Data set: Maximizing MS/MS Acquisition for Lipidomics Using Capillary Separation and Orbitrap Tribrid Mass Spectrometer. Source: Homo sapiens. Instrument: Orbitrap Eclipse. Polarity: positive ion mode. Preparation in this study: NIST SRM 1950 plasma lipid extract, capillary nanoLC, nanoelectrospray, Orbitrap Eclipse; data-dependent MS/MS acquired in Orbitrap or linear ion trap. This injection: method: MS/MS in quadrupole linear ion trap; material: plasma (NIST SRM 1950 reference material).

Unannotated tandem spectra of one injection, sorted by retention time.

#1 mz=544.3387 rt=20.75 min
| 526.408 | 13 |
| 509.514 | 4 |
| 485.351 | 44 |
| 442.216 | 6 |
| 339.346 | 4 |
| 184.094 | 100 |
| 104.132 | 86 |
| 102.077 | 5 |
| 97.090 | 4 |
| 73.978 | 7 |

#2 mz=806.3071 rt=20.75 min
| 773.310 | 8 |
| 625.584 | 11 |
| 489.741 | 10 |
| 184.036 | 100 |
| 171.106 | 7 |
| 170.107 | 7 |
| 146.929 | 5 |
| 110.011 | 11 |
| 109.108 | 19 |
| 86.029 | 6 |

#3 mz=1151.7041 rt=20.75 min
| 842.579 | 3 |
| 518.526 | 39 |
| 502.360 | 8 |
| 500.486 | 10 |
| 488.278 | 2 |
| 280.284 | 15 |
| 274.172 | 7 |
| 262.270 | 100 |
| 250.124 | 5 |
| 236.138 | 3 |

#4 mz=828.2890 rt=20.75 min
| 812.235 | 9 |
| 672.096 | 60 |
| 671.280 | 23 |
| 670.924 | 23 |
| 670.173 | 9 |
| 599.986 | 6 |
| 598.947 | 5 |
| 558.149 | 6 |
| 314.286 | 6 |
| 184.066 | 100 |

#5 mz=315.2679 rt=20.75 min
| 203.098 | 82 |
| 185.060 | 31 |
| 171.146 | 34 |
| 149.053 | 28 |
| 139.100 | 100 |
| 121.114 | 45 |
| 91.059 | 34 |
| 81.052 | 28 |
| 71.028 | 36 |
| 56.991 | 46 |

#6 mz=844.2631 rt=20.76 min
| 644.129 | 88 |
| 634.057 | 30 |
| 590.075 | 100 |
| 543.763 | 20 |
| 266.115 | 20 |
| 265.229 | 19 |
| 183.947 | 60 |
| 182.032 | 27 |
| 97.097 | 24 |
| 83.061 | 20 |

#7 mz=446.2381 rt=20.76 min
| 418.450 | 35 |
| 359.977 | 56 |
| 308.310 | 45 |
| 165.012 | 40 |
| 140.050 | 44 |
| 139.066 | 100 |
| 99.056 | 53 |
| 83.097 | 38 |
| 69.000 | 39 |
| 57.013 | 37 |

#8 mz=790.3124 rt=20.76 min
| 773.356 | 100 |
| 535.026 | 57 |
| 534.048 | 38 |
| 491.047 | 72 |
| 490.014 | 97 |
| 295.334 | 21 |
| 269.316 | 28 |
| 184.013 | 19 |
| 97.102 | 26 |
| 83.018 | 20 |

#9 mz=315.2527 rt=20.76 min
| 203.094 | 88 |
| 185.102 | 36 |
| 171.146 | 27 |
| 149.055 | 37 |
| 139.074 | 100 |
| 121.077 | 58 |
| 97.103 | 25 |
| 80.937 | 34 |
| 71.026 | 45 |
| 56.931 | 42 |

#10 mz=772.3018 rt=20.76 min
| 756.301 | 58 |
| 535.083 | 27 |
| 534.055 | 42 |
| 491.055 | 71 |
| 490.039 | 100 |
| 295.258 | 27 |
| 269.314 | 32 |
| 184.069 | 26 |
| 83.092 | 30 |
| 68.993 | 31 |

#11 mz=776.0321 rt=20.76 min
| 758.339 | 46 |
| 716.054 | 69 |
| 606.025 | 41 |
| 578.908 | 43 |
| 542.865 | 69 |
| 510.964 | 100 |
| 468.870 | 52 |
| 426.945 | 60 |
| 237.144 | 56 |
| 87.115 | 84 |

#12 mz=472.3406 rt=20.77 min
| 437.340 | 5 |
| 329.271 | 4 |
| 314.320 | 8 |
| 231.209 | 17 |
| 177.070 | 100 |
| 158.985 | 97 |
| 139.117 | 4 |
| 91.048 | 37 |
| 70.934 | 6 |
| 56.943 | 6 |

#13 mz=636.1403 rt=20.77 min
| 553.894 | 18 |
| 512.511 | 64 |
| 511.785 | 8 |
| 469.875 | 18 |
| 427.731 | 12 |
| 385.857 | 10 |
| 357.745 | 9 |
| 184.031 | 12 |
| 140.087 | 100 |
| 112.064 | 10 |

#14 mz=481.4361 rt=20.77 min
| 445.423 | 10 |
| 427.472 | 3 |
| 425.257 | 5 |
| 421.388 | 21 |
| 368.393 | 100 |
| 311.360 | 11 |
| 154.155 | 6 |
| 97.102 | 3 |
| 83.036 | 3 |
| 66.984 | 5 |

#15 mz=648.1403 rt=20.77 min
| 593.332 | 23 |
| 549.109 | 30 |
| 440.787 | 16 |
| 188.118 | 20 |
| 183.973 | 37 |
| 171.050 | 35 |
| 170.091 | 60 |
| 110.090 | 74 |
| 109.069 | 100 |
| 66.968 | 50 |

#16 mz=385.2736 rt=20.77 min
| 367.322 | 20 |
| 299.047 | 24 |
| 238.990 | 45 |
| 225.015 | 100 |
| 221.036 | 38 |
| 167.049 | 20 |
| 149.050 | 24 |
| 99.022 | 14 |
| 91.057 | 17 |
| 73.061 | 18 |

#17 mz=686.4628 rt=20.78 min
| 571.703 | 25 |
| 535.411 | 13 |
| 517.443 | 14 |
| 431.161 | 8 |
| 385.296 | 5 |
| 359.039 | 5 |
| 279.109 | 15 |
| 184.022 | 15 |
| 133.015 | 100 |
| 111.053 | 7 |

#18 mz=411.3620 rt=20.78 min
| 393.407 | 20 |
| 355.252 | 38 |
| 123.128 | 22 |
| 109.061 | 32 |
| 97.069 | 24 |
| 95.073 | 60 |
| 81.075 | 21 |
| 74.016 | 100 |
| 71.090 | 25 |
| 57.011 | 29 |

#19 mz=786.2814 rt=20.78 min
| 308.291 | 14 |
| 265.294 | 18 |
| 264.273 | 10 |
| 247.253 | 4 |
| 185.050 | 5 |
| 184.056 | 100 |
| 135.108 | 4 |
| 123.089 | 4 |
| 95.105 | 4 |
| 80.976 | 4 |

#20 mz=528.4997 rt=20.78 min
| 472.336 | 100 |
| 471.758 | 2 |
| 471.307 | 12 |
| 416.296 | 15 |
| 415.386 | 3 |
| 415.029 | 3 |
| 286.177 | 4 |
| 184.089 | 18 |
| 104.100 | 16 |

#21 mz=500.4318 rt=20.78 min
| 465.293 | 8 |
| 444.756 | 7 |
| 444.205 | 100 |
| 443.275 | 12 |
| 388.302 | 25 |
| 387.097 | 9 |
| 314.320 | 13 |
| 262.293 | 8 |
| 203.079 | 6 |
| 74.071 | 61 |

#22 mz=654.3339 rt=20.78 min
| 637.292 | 58 |
| 636.400 | 7 |
| 583.523 | 9 |
| 581.331 | 100 |
| 580.945 | 7 |
| 554.000 | 8 |
| 525.232 | 21 |
| 469.271 | 6 |
| 393.079 | 9 |
| 236.078 | 6 |

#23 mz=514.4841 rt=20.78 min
| 458.330 | 100 |
| 457.805 | 3 |
| 457.289 | 17 |
| 402.673 | 7 |
| 402.165 | 47 |
| 401.159 | 17 |
| 384.913 | 3 |
| 102.097 | 5 |
| 100.068 | 7 |
| 88.104 | 15 |

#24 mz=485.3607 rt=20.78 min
| 469.293 | 22 |
| 431.273 | 70 |
| 375.196 | 100 |
| 346.298 | 92 |
| 319.177 | 13 |
| 157.065 | 44 |
| 139.024 | 21 |
| 97.082 | 17 |
| 68.946 | 11 |
| 61.983 | 11 |

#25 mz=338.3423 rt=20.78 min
| 305.291 | 15 |
| 284.316 | 100 |
| 283.231 | 13 |
| 270.310 | 54 |
| 97.086 | 16 |
| 84.060 | 12 |
| 83.042 | 18 |
| 71.087 | 16 |
| 69.020 | 15 |
| 57.004 | 26 |

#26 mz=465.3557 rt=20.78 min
| 447.429 | 53 |
| 409.263 | 100 |
| 405.246 | 85 |
| 383.318 | 59 |
| 362.174 | 44 |
| 361.872 | 49 |
| 164.963 | 45 |
| 151.097 | 41 |
| 109.102 | 50 |
| 97.095 | 46 |

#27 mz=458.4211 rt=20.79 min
| 402.081 | 21 |
| 308.152 | 25 |
| 304.238 | 22 |
| 208.182 | 22 |
| 207.130 | 49 |
| 203.162 | 41 |
| 199.018 | 25 |
| 181.064 | 42 |
| 153.064 | 21 |
| 127.064 | 100 |

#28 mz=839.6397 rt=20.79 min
| 821.770 | 18 |
| 779.510 | 24 |
| 667.894 | 19 |
| 466.752 | 28 |
| 453.482 | 19 |
| 449.305 | 100 |
| 413.220 | 24 |
| 407.054 | 21 |
| 283.240 | 24 |
| 184.074 | 98 |

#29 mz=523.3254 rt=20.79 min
| 505.376 | 24 |
| 487.336 | 4 |
| 463.303 | 17 |
| 446.162 | 5 |
| 365.247 | 11 |
| 184.973 | 26 |
| 184.028 | 100 |
| 105.131 | 16 |
| 104.135 | 56 |
| 86.076 | 6 |

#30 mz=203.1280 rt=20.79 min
| 185.132 | 23 |
| 175.131 | 17 |
| 161.063 | 100 |
| 147.045 | 10 |
| 143.046 | 10 |
| 132.980 | 19 |
| 121.088 | 10 |
| 119.051 | 14 |
| 105.115 | 19 |
| 81.055 | 10 |

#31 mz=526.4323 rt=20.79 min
| 508.302 | 27 |
| 470.263 | 85 |
| 414.242 | 30 |
| 375.692 | 37 |
| 327.207 | 41 |
| 185.023 | 38 |
| 184.078 | 100 |
| 133.069 | 73 |
| 100.129 | 81 |
| 89.013 | 45 |

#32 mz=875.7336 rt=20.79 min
| 598.467 | 15 |
| 458.023 | 17 |
| 456.376 | 22 |
| 449.347 | 23 |
| 443.303 | 81 |
| 442.339 | 100 |
| 441.311 | 46 |
| 413.247 | 48 |
| 183.971 | 53 |
| 95.097 | 25 |

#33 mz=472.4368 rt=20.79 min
| 437.258 | 17 |
| 416.221 | 82 |
| 415.438 | 14 |
| 360.149 | 22 |
| 231.147 | 30 |
| 176.989 | 100 |
| 159.088 | 91 |
| 102.117 | 22 |
| 91.012 | 33 |
| 56.907 | 17 |

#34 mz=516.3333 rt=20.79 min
| 481.425 | 28 |
| 460.265 | 43 |
| 404.209 | 20 |
| 403.252 | 13 |
| 369.316 | 18 |
| 135.137 | 9 |
| 119.105 | 28 |
| 102.073 | 100 |
| 85.087 | 12 |
| 73.979 | 11 |

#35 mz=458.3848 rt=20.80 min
| 403.278 | 100 |
| 381.274 | 27 |
| 347.191 | 78 |
| 298.998 | 60 |
| 239.009 | 87 |
| 225.030 | 99 |
| 221.044 | 65 |
| 167.029 | 59 |
| 149.049 | 37 |
| 127.124 | 26 |

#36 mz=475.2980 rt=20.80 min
| 457.498 | 5 |
| 457.139 | 6 |
| 419.752 | 3 |
| 419.304 | 32 |
| 363.204 | 100 |
| 307.087 | 32 |
| 251.102 | 7 |
| 149.045 | 7 |
| 123.138 | 6 |
| 80.999 | 3 |

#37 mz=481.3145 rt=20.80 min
| 422.417 | 11 |
| 369.291 | 100 |
| 368.403 | 25 |
| 341.325 | 8 |
| 283.119 | 8 |
| 184.190 | 21 |
| 142.028 | 8 |
| 133.080 | 12 |
| 104.044 | 28 |
| 89.016 | 12 |

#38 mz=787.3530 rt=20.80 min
| 771.374 | 38 |
| 315.341 | 100 |
| 314.375 | 63 |
| 310.275 | 63 |
| 267.289 | 7 |
| 184.028 | 14 |
| 155.113 | 5 |
| 109.077 | 5 |
| 95.079 | 8 |
| 81.106 | 6 |

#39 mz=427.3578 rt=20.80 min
| 203.161 | 100 |
| 185.113 | 29 |
| 165.087 | 7 |
| 149.098 | 4 |
| 139.158 | 31 |
| 121.119 | 12 |
| 97.113 | 4 |
| 81.049 | 3 |
| 69.097 | 3 |
| 57.036 | 9 |

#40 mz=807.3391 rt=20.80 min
| 789.394 | 11 |
| 772.357 | 100 |
| 624.515 | 13 |
| 534.009 | 65 |
| 490.155 | 80 |
| 268.217 | 18 |
| 185.070 | 12 |
| 184.088 | 78 |
| 170.165 | 13 |
| 109.052 | 24 |

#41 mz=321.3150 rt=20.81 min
| 109.080 | 31 |
| 97.092 | 71 |
| 95.954 | 40 |
| 95.057 | 58 |
| 83.109 | 94 |
| 80.934 | 42 |
| 70.957 | 33 |
| 69.038 | 100 |
| 57.001 | 83 |
| 54.898 | 40 |

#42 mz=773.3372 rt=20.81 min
| 756.427 | 25 |
| 534.963 | 27 |
| 534.060 | 34 |
| 490.942 | 79 |
| 490.049 | 100 |
| 295.200 | 24 |
| 269.302 | 25 |
| 184.110 | 42 |
| 97.058 | 25 |
| 83.001 | 29 |

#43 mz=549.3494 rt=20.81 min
| 531.444 | 2 |
| 493.350 | 41 |
| 437.240 | 100 |
| 381.215 | 10 |
| 184.036 | 3 |
| 119.120 | 2 |

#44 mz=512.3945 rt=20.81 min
| 452.399 | 12 |
| 184.006 | 19 |
| 138.081 | 28 |
| 133.132 | 11 |
| 123.079 | 100 |
| 104.073 | 15 |
| 89.006 | 7 |
| 85.058 | 18 |
| 80.967 | 30 |
| 66.939 | 7 |

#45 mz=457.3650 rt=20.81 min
| 402.196 | 27 |
| 308.373 | 25 |
| 207.054 | 16 |
| 203.157 | 44 |
| 199.041 | 20 |
| 185.117 | 10 |
| 181.082 | 37 |
| 153.100 | 16 |
| 127.102 | 100 |
| 109.004 | 20 |

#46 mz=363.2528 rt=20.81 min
| 345.359 | 12 |
| 335.369 | 9 |
| 307.111 | 100 |
| 250.974 | 94 |
| 148.901 | 84 |
| 123.157 | 15 |
| 109.114 | 10 |
| 95.095 | 11 |
| 81.032 | 10 |
| 56.991 | 68 |

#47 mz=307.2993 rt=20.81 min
| 250.926 | 94 |
| 149.070 | 58 |
| 121.027 | 100 |
| 111.058 | 48 |
| 109.088 | 49 |
| 97.125 | 40 |
| 95.104 | 57 |
| 81.028 | 55 |
| 71.035 | 54 |
| 56.957 | 67 |

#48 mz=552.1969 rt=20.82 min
| 496.263 | 100 |
| 495.298 | 18 |
| 440.244 | 16 |
| 383.693 | 15 |
| 371.136 | 23 |
| 355.074 | 28 |
| 241.042 | 15 |
| 238.990 | 30 |
| 223.029 | 17 |
| 221.107 | 17 |

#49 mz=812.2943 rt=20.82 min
| 796.511 | 6 |
| 751.508 | 4 |
| 642.022 | 100 |
| 628.052 | 4 |
| 613.082 | 12 |
| 570.059 | 7 |
| 543.110 | 9 |
| 381.225 | 6 |
| 315.135 | 6 |
| 184.087 | 39 |

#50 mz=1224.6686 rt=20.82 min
| 869.458 | 9 |
| 798.551 | 10 |
| 792.448 | 9 |
| 792.102 | 11 |
| 770.530 | 9 |
| 558.557 | 6 |
| 455.753 | 10 |
| 455.385 | 100 |
| 455.055 | 16 |
| 449.305 | 20 |

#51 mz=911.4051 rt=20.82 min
| 852.966 | 4 |
| 695.182 | 4 |
| 688.493 | 3 |
| 567.147 | 4 |
| 466.215 | 5 |
| 434.448 | 4 |
| 383.414 | 5 |
| 223.989 | 3 |
| 142.127 | 100 |
| 88.060 | 11 |

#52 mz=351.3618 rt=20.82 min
| 123.100 | 58 |
| 113.144 | 44 |
| 109.138 | 53 |
| 101.042 | 60 |
| 97.094 | 65 |
| 85.048 | 100 |
| 83.032 | 55 |
| 81.075 | 49 |
| 71.034 | 53 |
| 56.932 | 79 |

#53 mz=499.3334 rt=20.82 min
| 443.283 | 100 |
| 387.156 | 21 |
| 331.203 | 3 |

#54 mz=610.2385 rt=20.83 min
| 554.379 | 19 |
| 498.270 | 16 |
| 414.894 | 12 |
| 355.049 | 100 |
| 299.053 | 65 |
| 285.043 | 18 |
| 239.078 | 15 |
| 221.103 | 11 |
| 149.038 | 12 |
| 72.965 | 11 |

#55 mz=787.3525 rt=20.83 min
| 772.354 | 46 |
| 316.355 | 97 |
| 315.354 | 88 |
| 314.173 | 16 |
| 311.317 | 100 |
| 310.183 | 31 |
| 268.246 | 18 |
| 184.133 | 34 |
| 109.119 | 20 |
| 80.966 | 24 |

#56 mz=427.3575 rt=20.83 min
| 204.073 | 67 |
| 203.123 | 100 |
| 186.126 | 17 |
| 185.185 | 27 |
| 140.081 | 16 |
| 139.084 | 34 |
| 122.119 | 8 |
| 121.049 | 12 |
| 71.079 | 20 |
| 56.968 | 12 |

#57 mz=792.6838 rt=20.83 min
| 774.294 | 10 |
| 609.306 | 4 |
| 455.811 | 4 |
| 455.308 | 100 |
| 360.923 | 6 |
| 360.305 | 74 |
| 325.211 | 4 |
| 184.076 | 54 |
| 109.035 | 3 |
| 86.102 | 5 |

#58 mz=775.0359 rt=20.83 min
| 715.086 | 59 |
| 605.025 | 47 |
| 577.991 | 46 |
| 541.914 | 54 |
| 513.706 | 46 |
| 509.900 | 100 |
| 467.810 | 61 |
| 425.969 | 46 |
| 383.863 | 31 |
| 184.060 | 47 |

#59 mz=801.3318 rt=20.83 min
| 784.368 | 17 |
| 615.045 | 100 |
| 614.017 | 78 |
| 328.310 | 79 |
| 267.191 | 13 |
| 185.107 | 20 |
| 184.038 | 74 |
| 97.093 | 14 |
| 95.114 | 16 |
| 80.978 | 18 |

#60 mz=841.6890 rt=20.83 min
| 455.345 | 62 |
| 409.446 | 100 |
| 408.061 | 13 |
| 407.323 | 11 |
| 401.220 | 12 |
| 287.139 | 15 |
| 184.120 | 54 |
| 148.959 | 9 |
| 129.929 | 9 |
| 96.967 | 9 |

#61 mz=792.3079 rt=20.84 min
| 774.281 | 55 |
| 640.518 | 9 |
| 620.611 | 10 |
| 475.980 | 23 |
| 455.421 | 100 |
| 360.314 | 93 |
| 184.002 | 80 |
| 156.120 | 30 |
| 121.011 | 11 |
| 95.037 | 29 |

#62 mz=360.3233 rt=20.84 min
| 343.344 | 33 |
| 305.018 | 86 |
| 248.909 | 50 |
| 229.027 | 100 |
| 128.956 | 31 |
| 123.115 | 28 |
| 109.111 | 33 |
| 95.073 | 31 |
| 81.097 | 27 |
| 56.989 | 40 |

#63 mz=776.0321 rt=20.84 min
| 759.359 | 41 |
| 716.942 | 47 |
| 606.997 | 44 |
| 543.850 | 56 |
| 515.953 | 72 |
| 511.891 | 96 |
| 469.826 | 61 |
| 239.188 | 61 |
| 238.192 | 100 |
| 237.180 | 61 |

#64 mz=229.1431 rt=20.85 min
| 150.996 | 19 |
| 114.041 | 17 |
| 109.088 | 16 |
| 108.129 | 57 |
| 100.105 | 100 |
| 95.047 | 26 |
| 82.954 | 16 |
| 69.067 | 37 |
| 57.058 | 22 |
| 54.949 | 34 |

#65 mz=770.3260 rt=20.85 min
| 534.038 | 38 |
| 490.083 | 100 |
| 316.336 | 81 |
| 315.364 | 90 |
| 314.374 | 33 |
| 294.320 | 23 |
| 268.302 | 30 |
| 184.030 | 32 |
| 97.130 | 18 |
| 68.983 | 15 |

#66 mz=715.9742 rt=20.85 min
| 605.986 | 44 |
| 578.970 | 63 |
| 563.884 | 29 |
| 542.815 | 37 |
| 510.854 | 100 |
| 468.892 | 77 |
| 441.799 | 48 |
| 426.678 | 81 |
| 399.841 | 28 |
| 384.736 | 94 |

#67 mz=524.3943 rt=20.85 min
| 506.434 | 16 |
| 341.374 | 4 |
| 258.077 | 3 |
| 184.087 | 100 |
| 182.138 | 9 |
| 104.105 | 68 |
| 100.043 | 8 |
| 86.054 | 5 |
| 83.102 | 11 |

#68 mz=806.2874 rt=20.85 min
| 788.422 | 30 |
| 770.178 | 14 |
| 489.919 | 34 |
| 311.341 | 12 |
| 184.072 | 100 |
| 109.084 | 58 |
| 97.009 | 15 |
| 95.105 | 17 |
| 86.116 | 12 |
| 81.043 | 16 |

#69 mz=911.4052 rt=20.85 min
| 894.557 | 49 |
| 865.169 | 32 |
| 655.988 | 50 |
| 514.949 | 53 |
| 479.448 | 30 |
| 426.842 | 55 |
| 384.788 | 59 |
| 356.880 | 31 |
| 183.988 | 61 |
| 142.086 | 100 |

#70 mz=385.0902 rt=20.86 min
| 356.710 | 52 |
| 299.078 | 26 |
| 239.115 | 49 |
| 227.008 | 18 |
| 225.100 | 100 |
| 221.075 | 40 |
| 166.940 | 22 |
| 148.999 | 21 |
| 99.063 | 20 |
| 72.994 | 18 |

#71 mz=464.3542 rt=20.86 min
| 446.380 | 12 |
| 431.022 | 17 |
| 408.373 | 16 |
| 361.032 | 52 |
| 360.057 | 11 |
| 358.873 | 10 |
| 151.071 | 100 |
| 149.015 | 13 |
| 131.048 | 18 |
| 72.966 | 8 |

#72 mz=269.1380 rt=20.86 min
| 252.208 | 6 |
| 158.126 | 5 |
| 100.070 | 10 |
| 99.036 | 18 |
| 97.107 | 5 |
| 80.964 | 4 |
| 71.023 | 58 |
| 68.993 | 7 |
| 57.023 | 100 |
| 42.991 | 7 |

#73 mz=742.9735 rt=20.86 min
| 619.980 | 20 |
| 577.716 | 14 |
| 537.907 | 61 |
| 524.970 | 15 |
| 510.765 | 35 |
| 495.925 | 34 |
| 453.797 | 14 |
| 383.758 | 11 |
| 287.240 | 100 |
| 286.025 | 25 |

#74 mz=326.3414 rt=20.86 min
| 311.317 | 32 |
| 123.129 | 22 |
| 121.050 | 31 |
| 102.067 | 21 |
| 87.998 | 100 |
| 85.075 | 24 |
| 71.045 | 43 |
| 61.913 | 24 |
| 59.016 | 78 |
| 56.934 | 62 |

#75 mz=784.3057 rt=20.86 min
| 328.325 | 15 |
| 310.298 | 5 |
| 267.207 | 11 |
| 263.256 | 7 |
| 184.016 | 100 |
| 109.022 | 6 |
| 95.127 | 10 |
| 83.102 | 5 |
| 81.031 | 6 |
| 71.085 | 6 |

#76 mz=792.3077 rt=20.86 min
| 758.338 | 100 |
| 519.905 | 25 |
| 476.002 | 30 |
| 456.265 | 44 |
| 455.256 | 40 |
| 361.152 | 36 |
| 298.216 | 25 |
| 237.178 | 28 |
| 219.194 | 29 |
| 184.087 | 64 |

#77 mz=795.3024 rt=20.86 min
| 795.291 | 34 |
| 777.640 | 24 |
| 534.074 | 22 |
| 530.244 | 25 |
| 441.221 | 35 |
| 328.082 | 23 |
| 239.102 | 32 |
| 184.008 | 64 |
| 114.057 | 82 |
| 70.989 | 100 |

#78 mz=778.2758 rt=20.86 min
| 719.071 | 17 |
| 513.957 | 11 |
| 442.470 | 10 |
| 442.159 | 9 |
| 441.392 | 11 |
| 185.114 | 12 |
| 184.131 | 100 |
| 114.001 | 16 |
| 86.112 | 9 |
| 70.977 | 23 |

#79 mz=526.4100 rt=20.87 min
| 470.256 | 47 |
| 253.129 | 100 |
| 209.125 | 73 |
| 191.197 | 54 |
| 184.049 | 39 |
| 133.026 | 43 |
| 125.098 | 51 |
| 123.132 | 36 |
| 104.125 | 48 |
| 100.098 | 61 |

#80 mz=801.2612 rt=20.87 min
| 784.212 | 17 |
| 783.753 | 7 |
| 615.078 | 56 |
| 614.493 | 9 |
| 614.066 | 32 |
| 468.703 | 7 |
| 328.301 | 16 |
| 184.996 | 10 |
| 184.125 | 100 |
| 109.079 | 7 |

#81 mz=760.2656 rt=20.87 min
| 301.016 | 6 |
| 299.145 | 8 |
| 282.238 | 45 |
| 264.308 | 8 |
| 239.291 | 100 |
| 184.128 | 79 |
| 114.049 | 10 |
| 95.119 | 10 |
| 71.012 | 10 |
| 70.016 | 8 |

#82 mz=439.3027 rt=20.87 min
| 421.323 | 9 |
| 383.222 | 100 |
| 379.285 | 47 |
| 327.235 | 14 |
| 326.891 | 7 |
| 173.023 | 66 |
| 109.138 | 10 |
| 95.118 | 7 |
| 69.066 | 6 |
| 56.893 | 11 |

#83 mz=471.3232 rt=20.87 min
| 453.244 | 10 |
| 415.349 | 100 |
| 369.246 | 4 |
| 359.204 | 29 |
| 293.170 | 3 |
| 201.882 | 3 |
| 164.959 | 3 |
| 119.019 | 3 |
| 105.022 | 4 |
| 81.084 | 3 |

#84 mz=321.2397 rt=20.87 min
| 303.264 | 60 |
| 121.135 | 48 |
| 111.059 | 44 |
| 109.125 | 65 |
| 98.991 | 54 |
| 97.042 | 91 |
| 95.088 | 78 |
| 81.084 | 62 |
| 69.024 | 100 |
| 57.000 | 60 |

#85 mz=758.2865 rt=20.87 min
| 520.242 | 13 |
| 519.874 | 19 |
| 476.031 | 40 |
| 384.797 | 6 |
| 359.119 | 7 |
| 299.137 | 13 |
| 262.169 | 5 |
| 184.042 | 100 |
| 97.052 | 5 |
| 83.055 | 7 |

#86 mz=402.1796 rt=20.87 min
| 347.168 | 100 |
| 296.103 | 68 |
| 291.093 | 62 |
| 240.061 | 30 |
| 239.082 | 26 |
| 226.054 | 49 |
| 224.976 | 51 |
| 100.010 | 30 |
| 99.052 | 96 |
| 89.078 | 58 |

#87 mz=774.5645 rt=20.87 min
| 310.286 | 16 |
| 296.203 | 4 |
| 278.199 | 4 |
| 239.189 | 3 |
| 184.037 | 100 |
| 183.207 | 3 |
| 109.070 | 3 |
| 95.120 | 5 |
| 86.026 | 5 |
| 83.003 | 4 |

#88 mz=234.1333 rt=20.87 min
| 217.032 | 80 |
| 199.034 | 20 |
| 173.051 | 100 |
| 154.954 | 60 |
| 147.107 | 17 |
| 129.019 | 34 |
| 111.076 | 17 |
| 101.066 | 12 |
| 99.045 | 10 |
| 89.038 | 11 |

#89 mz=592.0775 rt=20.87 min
| 549.878 | 17 |
| 536.350 | 100 |
| 486.257 | 16 |
| 480.255 | 28 |
| 430.288 | 17 |
| 374.291 | 18 |
| 373.101 | 13 |
| 114.025 | 68 |
| 71.058 | 58 |
| 69.989 | 13 |

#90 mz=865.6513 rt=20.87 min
| 865.657 | 62 |
| 651.555 | 44 |
| 394.394 | 6 |
| 368.436 | 100 |
| 324.156 | 5 |
| 298.169 | 7 |
| 216.114 | 7 |
| 202.129 | 5 |
| 184.166 | 6 |
| 123.066 | 13 |

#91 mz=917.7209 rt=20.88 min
| 757.824 | 10 |
| 667.953 | 26 |
| 485.704 | 11 |
| 485.308 | 100 |
| 455.501 | 20 |
| 455.177 | 26 |
| 426.718 | 13 |
| 415.232 | 12 |
| 359.076 | 12 |
| 253.125 | 9 |

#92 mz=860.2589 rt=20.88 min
| 442.349 | 20 |
| 441.511 | 17 |
| 441.169 | 9 |
| 282.246 | 100 |
| 264.243 | 10 |
| 239.170 | 48 |
| 155.025 | 43 |
| 137.121 | 7 |
| 109.112 | 12 |
| 95.069 | 30 |

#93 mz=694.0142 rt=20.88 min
| 634.054 | 57 |
| 584.171 | 21 |
| 552.015 | 100 |
| 525.014 | 51 |
| 510.757 | 29 |
| 509.814 | 41 |
| 483.815 | 27 |
| 482.975 | 30 |
| 468.885 | 22 |
| 467.975 | 40 |

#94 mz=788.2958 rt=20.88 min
| 310.298 | 100 |
| 292.266 | 7 |
| 267.282 | 25 |
| 169.151 | 17 |
| 123.115 | 5 |
| 109.116 | 11 |
| 97.119 | 6 |
| 95.082 | 19 |
| 83.092 | 5 |
| 81.073 | 9 |

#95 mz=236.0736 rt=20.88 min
| 218.929 | 100 |
| 218.258 | 9 |
| 180.145 | 34 |
| 140.957 | 40 |
| 133.064 | 10 |
| 104.060 | 22 |
| 95.092 | 34 |
| 57.979 | 20 |
| 56.961 | 38 |
| 55.911 | 20 |

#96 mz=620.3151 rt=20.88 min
| 354.254 | 45 |
| 353.931 | 55 |
| 328.221 | 73 |
| 267.222 | 37 |
| 109.077 | 44 |
| 95.088 | 62 |
| 85.118 | 46 |
| 81.089 | 40 |
| 71.097 | 39 |
| 61.986 | 100 |

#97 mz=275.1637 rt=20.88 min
| 257.187 | 35 |
| 201.125 | 15 |
| 197.152 | 41 |
| 165.052 | 15 |
| 149.062 | 32 |
| 134.976 | 19 |
| 123.126 | 48 |
| 107.093 | 14 |
| 105.057 | 100 |
| 56.916 | 17 |

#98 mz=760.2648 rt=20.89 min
| 744.309 | 48 |
| 534.146 | 24 |
| 533.779 | 23 |
| 490.120 | 100 |
| 266.230 | 16 |
| 240.290 | 35 |
| 184.100 | 21 |
| 111.145 | 10 |
| 97.071 | 16 |
| 69.014 | 11 |

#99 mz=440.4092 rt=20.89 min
| 440.404 | 100 |
| 384.195 | 8 |
| 380.255 | 4 |
| 370.778 | 7 |
| 340.348 | 42 |
| 300.295 | 7 |
| 283.312 | 11 |
| 202.143 | 4 |
| 172.960 | 5 |
| 123.124 | 5 |

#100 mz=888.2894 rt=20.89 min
| 311.297 | 100 |
| 310.682 | 8 |
| 310.291 | 62 |
| 227.111 | 9 |
| 184.017 | 29 |
| 109.145 | 9 |
| 102.064 | 26 |
| 97.060 | 14 |
| 95.058 | 18 |
| 83.003 | 10 |
